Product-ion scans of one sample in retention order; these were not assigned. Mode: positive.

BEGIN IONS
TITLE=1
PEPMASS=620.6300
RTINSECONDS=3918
95.086 3
252.269 12
253.272 15
254.275 4
264.269 70
265.272 100
266.275 36
268.300 4
282.279 17
283.282 22
284.285 9
354.372 2
355.377 3
356.379 2
592.639 2
602.618 7
620.633 31
END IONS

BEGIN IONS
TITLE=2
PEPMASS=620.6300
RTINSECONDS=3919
264.291 32
265.275 44
266.283 16
282.317 4
283.318 5
354.399 2
355.429 4
356.413 2
589.740 3
590.726 15
600.824 3
601.844 20
602.691 100
603.437 5
END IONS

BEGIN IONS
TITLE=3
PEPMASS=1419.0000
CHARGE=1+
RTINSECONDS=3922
97.101 5
198.974 19
237.221 7
278.940 100
296.951 59
435.185 6
547.472 31
548.474 25
575.503 30
576.504 30
689.413 7
717.443 5
718.441 6
825.410 10
826.414 10
843.416 14
844.421 18
853.440 8
854.438 11
871.445 15
872.447 19
1298.665 8
END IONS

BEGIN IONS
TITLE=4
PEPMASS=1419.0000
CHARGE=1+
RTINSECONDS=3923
547.564 14
548.586 13
575.667 11
576.578 7
690.537 6
717.599 5
718.668 4
825.512 65
826.579 58
827.509 6
843.486 92
844.504 100
845.563 9
846.470 4
853.475 58
854.594 60
870.652 4
871.573 99
872.631 96
873.556 5
1164.961 4
1400.992 12
END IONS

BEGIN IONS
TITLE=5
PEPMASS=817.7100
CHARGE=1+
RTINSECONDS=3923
184.059 100
185.004 5
631.670 5
632.674 54
675.880 2
676.738 35
799.828 21
END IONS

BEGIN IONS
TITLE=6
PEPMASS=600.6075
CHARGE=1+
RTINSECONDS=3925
250.306 4
264.299 100
264.949 8
354.439 7
582.603 3
583.631 3
END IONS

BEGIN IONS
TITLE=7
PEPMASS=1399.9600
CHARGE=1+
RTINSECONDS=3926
548.547 66
549.716 30
550.582 32
551.760 30
575.480 14
576.573 22
577.627 33
578.638 32
724.534 15
821.541 14
822.637 33
823.582 89
824.546 98
825.628 96
832.602 13
849.623 20
850.631 87
851.610 100
852.632 87
853.755 24
1381.471 12
1382.328 24
END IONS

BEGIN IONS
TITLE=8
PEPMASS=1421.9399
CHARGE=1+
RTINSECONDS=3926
95.086 7
97.101 3
109.101 3
121.101 4
123.117 2
135.117 4
149.132 2
176.992 4
195.003 2
237.221 6
256.959 11
265.253 3
274.969 100
547.472 15
573.487 32
575.503 35
585.220 2
601.519 14
847.446 2
END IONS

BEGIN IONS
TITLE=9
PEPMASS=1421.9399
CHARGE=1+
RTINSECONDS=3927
547.529 13
573.571 32
575.552 34
601.595 13
821.529 34
829.550 4
831.590 5
847.574 100
849.510 97
850.304 3
857.683 2
875.530 44
END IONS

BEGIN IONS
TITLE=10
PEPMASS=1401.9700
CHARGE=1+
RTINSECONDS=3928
441.313 19
575.750 19
769.711 20
791.776 15
799.730 21
809.640 39
815.429 27
827.605 24
837.730 22
851.876 34
852.986 32
855.801 26
947.845 16
1090.757 18
1147.795 18
1228.382 15
1308.454 27
1312.651 18
1356.463 15
1383.344 36
1384.240 100
1385.009 18
END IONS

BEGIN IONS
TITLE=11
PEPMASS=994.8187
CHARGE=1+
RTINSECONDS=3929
308.347 33
310.310 62
336.349 17
406.412 12
434.386 12
561.676 25
573.603 11
599.578 15
601.651 14
605.785 10
656.709 30
684.839 18
685.601 26
853.786 29
897.133 10
934.734 22
937.049 13
949.043 10
958.755 10
976.967 100
977.933 39
985.968 23
END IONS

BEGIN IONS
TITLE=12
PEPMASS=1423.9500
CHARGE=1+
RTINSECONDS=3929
95.086 6
109.101 3
121.101 4
135.117 4
176.992 3
195.003 3
237.221 5
256.959 11
274.969 100
275.973 9
276.973 6
547.471 5
548.474 6
549.477 3
573.487 12
574.491 18
575.499 19
576.506 19
577.509 9
601.519 4
602.521 7
603.526 4
END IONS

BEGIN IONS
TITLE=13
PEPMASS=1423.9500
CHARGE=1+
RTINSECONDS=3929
547.545 9
548.568 11
573.563 25
574.596 29
575.615 35
576.609 27
577.622 12
601.608 8
602.627 12
603.673 5
821.591 22
822.590 33
823.565 15
832.559 5
847.587 55
848.584 91
849.590 100
850.586 87
851.569 42
875.580 23
876.596 38
877.595 20
END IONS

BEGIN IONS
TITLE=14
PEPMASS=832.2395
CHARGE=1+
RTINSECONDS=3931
149.045 33
167.055 10
184.073 35
185.077 2
221.084 42
225.043 21
239.095 23
281.051 31
285.009 26
295.103 2
299.062 49
341.018 13
344.976 11
355.070 100
359.028 27
400.984 8
415.036 24
418.995 6
429.088 6
489.055 2
END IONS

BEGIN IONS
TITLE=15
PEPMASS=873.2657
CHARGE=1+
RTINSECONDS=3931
92.006 2
95.988 3
106.878 3
110.136 2
180.042 3
184.073 100
185.077 23
186.078 10
221.814 3
240.874 3
245.240 3
257.208 3
259.904 3
274.975 2
362.958 2
674.899 3
717.305 2
801.596 3
807.194 3
864.002 2
END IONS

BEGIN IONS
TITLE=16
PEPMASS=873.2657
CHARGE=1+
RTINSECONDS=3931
184.034 27
185.114 9
186.100 4
478.557 3
577.515 7
589.600 3
599.558 6
618.906 3
682.738 3
687.746 100
688.730 65
710.938 3
748.785 3
814.187 3
814.804 3
829.782 4
830.824 4
838.097 4
843.488 3
854.931 25
855.861 18
856.934 5
END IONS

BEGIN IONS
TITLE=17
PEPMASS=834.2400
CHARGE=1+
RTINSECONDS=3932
149.045 62
167.055 21
221.084 65
222.084 15
225.043 30
239.095 33
281.051 43
282.051 15
283.048 15
285.009 34
299.062 59
300.062 21
301.059 26
341.017 15
355.070 100
356.070 54
357.067 74
359.028 29
360.029 14
361.026 20
415.036 19
417.035 23
END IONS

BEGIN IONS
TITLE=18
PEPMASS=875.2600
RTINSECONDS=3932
184.184 8
275.019 4
492.780 5
517.682 5
590.754 5
592.402 4
599.377 4
601.681 100
608.649 4
687.809 5
689.678 58
690.895 19
691.969 7
694.774 4
788.516 4
799.964 5
814.945 12
815.775 11
829.829 5
854.097 7
856.940 27
857.927 26
END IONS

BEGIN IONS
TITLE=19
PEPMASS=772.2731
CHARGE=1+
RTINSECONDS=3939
149.045 59
167.056 19
184.073 21
207.032 3
209.012 4
221.084 100
225.043 79
227.022 4
239.095 61
281.051 30
285.010 3
295.103 34
299.062 49
313.114 6
355.070 12
359.029 3
369.122 15
631.566 3
END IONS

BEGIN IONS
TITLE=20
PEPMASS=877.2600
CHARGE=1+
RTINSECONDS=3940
207.106 60
251.142 100
252.191 61
281.270 17
283.317 28
325.252 23
371.135 18
446.287 17
602.648 37
603.686 20
606.874 16
735.887 23
736.825 16
747.613 16
789.787 19
817.823 42
818.844 78
833.970 25
835.156 16
858.921 38
860.009 32
868.846 16
END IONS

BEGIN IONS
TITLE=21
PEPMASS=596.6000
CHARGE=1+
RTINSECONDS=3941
282.307 4
300.335 16
312.364 38
328.354 9
340.375 100
341.151 5
578.664 12
END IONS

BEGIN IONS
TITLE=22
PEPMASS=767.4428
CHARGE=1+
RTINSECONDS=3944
340.043 16
375.413 34
393.434 100
625.695 3
626.713 3
707.701 4
708.615 2
710.692 2
711.714 11
723.617 5
724.689 3
749.031 6
750.309 49
END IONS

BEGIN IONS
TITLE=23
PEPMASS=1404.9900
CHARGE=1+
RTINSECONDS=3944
470.387 16
517.472 18
550.264 13
579.399 14
745.714 25
798.322 17
799.559 17
813.389 16
830.724 19
844.624 18
848.670 14
858.658 19
938.943 24
1054.130 18
1065.413 16
1189.835 13
1347.768 20
1369.043 25
1370.005 17
1386.871 90
1387.503 100
1388.352 62
END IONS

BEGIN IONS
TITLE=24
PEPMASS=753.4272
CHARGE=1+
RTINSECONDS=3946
339.975 18
361.405 36
363.443 3
364.379 6
379.362 100
380.182 2
390.392 7
391.353 8
693.455 2
694.604 2
695.766 2
696.703 7
697.620 10
709.039 3
709.784 4
710.541 3
734.872 8
736.238 57
736.921 2
END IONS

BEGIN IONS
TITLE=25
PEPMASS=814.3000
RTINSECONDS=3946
184.053 100
185.057 4
208.104 4
390.400 18
391.373 23
392.461 11
394.482 3
423.520 7
424.488 12
425.512 8
466.421 3
629.692 33
673.789 21
726.715 2
727.686 2
753.854 2
754.809 4
755.691 4
757.893 2
769.981 2
795.874 24
796.901 33
END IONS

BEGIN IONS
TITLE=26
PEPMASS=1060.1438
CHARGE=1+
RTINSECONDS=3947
431.453 10
524.677 100
525.610 3
536.721 44
725.642 3
751.773 2
1000.104 3
1002.108 3
1042.027 11
1043.042 6
END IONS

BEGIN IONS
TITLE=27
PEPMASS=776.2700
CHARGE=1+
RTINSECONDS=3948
149.045 86
150.044 20
151.041 36
167.056 25
184.073 67
221.084 100
222.085 52
223.081 77
225.043 81
226.043 42
227.039 59
239.095 52
240.095 27
241.091 42
281.051 20
283.048 24
295.103 21
296.104 18
297.100 23
299.061 33
300.062 22
301.059 39
END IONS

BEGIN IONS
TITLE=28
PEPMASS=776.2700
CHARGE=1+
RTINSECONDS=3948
206.984 11
208.969 10
221.027 38
222.027 28
223.007 42
223.965 10
281.003 10
282.949 11
295.081 29
296.081 24
297.069 49
298.091 15
299.113 12
369.128 26
370.115 31
371.110 63
372.076 29
373.117 24
445.126 13
733.645 8
757.727 13
759.107 100
END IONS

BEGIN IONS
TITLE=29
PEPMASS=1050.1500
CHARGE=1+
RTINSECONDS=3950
268.300 2
296.331 2
297.335 2
524.576 50
525.580 100
526.583 49
END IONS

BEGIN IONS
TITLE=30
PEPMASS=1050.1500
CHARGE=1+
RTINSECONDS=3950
524.769 55
525.698 100
526.627 46
527.509 2
END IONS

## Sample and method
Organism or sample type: Homo sapiens
Mass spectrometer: LTQ Orbitrap Velos
Time: 36 h
Method: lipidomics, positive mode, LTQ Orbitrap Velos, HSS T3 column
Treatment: mock infection
Extract: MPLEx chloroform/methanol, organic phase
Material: primary human airway epithelial cells
Data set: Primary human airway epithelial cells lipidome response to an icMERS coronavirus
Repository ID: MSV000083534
